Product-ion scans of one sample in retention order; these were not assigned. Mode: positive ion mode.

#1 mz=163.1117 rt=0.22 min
55.9351/5%
56.9655/4%
84.9601/100%
102.9704/21%
119.9750/4%
120.9808/9%
133.0284/7%
135.0438/6%
153.9574/3%
155.9744/7%

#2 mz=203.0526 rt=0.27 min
61.0113/77%
62.0191/19%
79.0216/15%
150.9510/100%
152.9664/16%
168.9616/70%
178.9463/16%
185.9644/13%
196.9565/28%
203.0524/50%

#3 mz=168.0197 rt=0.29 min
61.0113/21%
62.9905/59%
78.0138/100%
79.0216/39%
108.0164/34%
134.9559/34%
138.0181/27%
144.9876/26%
150.9509/43%
152.9665/25%

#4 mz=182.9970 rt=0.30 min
62.0191/37%
79.0216/87%
113.9884/27%
115.9811/28%
122.9936/98%
143.9901/100%
145.9829/26%
148.9556/28%
152.9953/12%
166.9662/59%

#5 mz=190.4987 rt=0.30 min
61.0113/20%
62.0191/16%
63.9984/4%
79.0216/100%
80.0250/2%
162.9516/4%
179.9541/39%
180.9525/5%

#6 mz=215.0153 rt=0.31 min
86.0038/4%
95.0090/2%
97.9943/3%
106.9998/14%
116.0051/100%
125.0105/19%
137.0015/20%
146.0068/64%

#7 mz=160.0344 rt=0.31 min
63.9983/4%
65.9941/4%
79.0217/80%
80.0210/22%
80.0250/67%
81.0174/100%
82.0207/68%
118.0014/3%
123.9914/2%

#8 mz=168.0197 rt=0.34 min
61.0113/19%
62.9905/57%
78.0138/100%
79.0216/36%
108.0164/34%
134.9560/36%
138.0181/23%
144.9877/25%
150.9510/43%
152.9665/24%

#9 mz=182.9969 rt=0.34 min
62.0191/37%
79.0216/82%
113.9884/28%
115.9811/27%
122.9936/100%
143.9901/91%
145.9829/22%
148.9557/28%
152.9953/12%
166.9662/51%

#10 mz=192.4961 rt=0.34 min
61.0113/21%
62.9906/3%
63.9984/4%
78.0139/5%
79.0216/100%
114.0912/11%
150.9510/26%
168.9615/23%
179.9353/2%
185.9641/4%

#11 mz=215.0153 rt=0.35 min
86.0041/3%
95.0092/2%
97.9943/2%
106.9999/10%
116.0052/100%
125.0105/21%
137.0015/14%
146.0069/69%

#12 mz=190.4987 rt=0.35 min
61.0113/20%
62.0191/16%
63.9983/3%
79.0217/100%
162.9516/6%
179.9541/41%
180.9552/5%

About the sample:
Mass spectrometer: LTQ Orbitrap
Preparation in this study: Purified compounds analysed on an LTQ Orbitrap in positive mode.
Run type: standard
Material: purified plant natural compounds
Method: LTQ Orbitrap, positive mode
Dataset: MSMS-Chooser-[PF077-STDS-01]
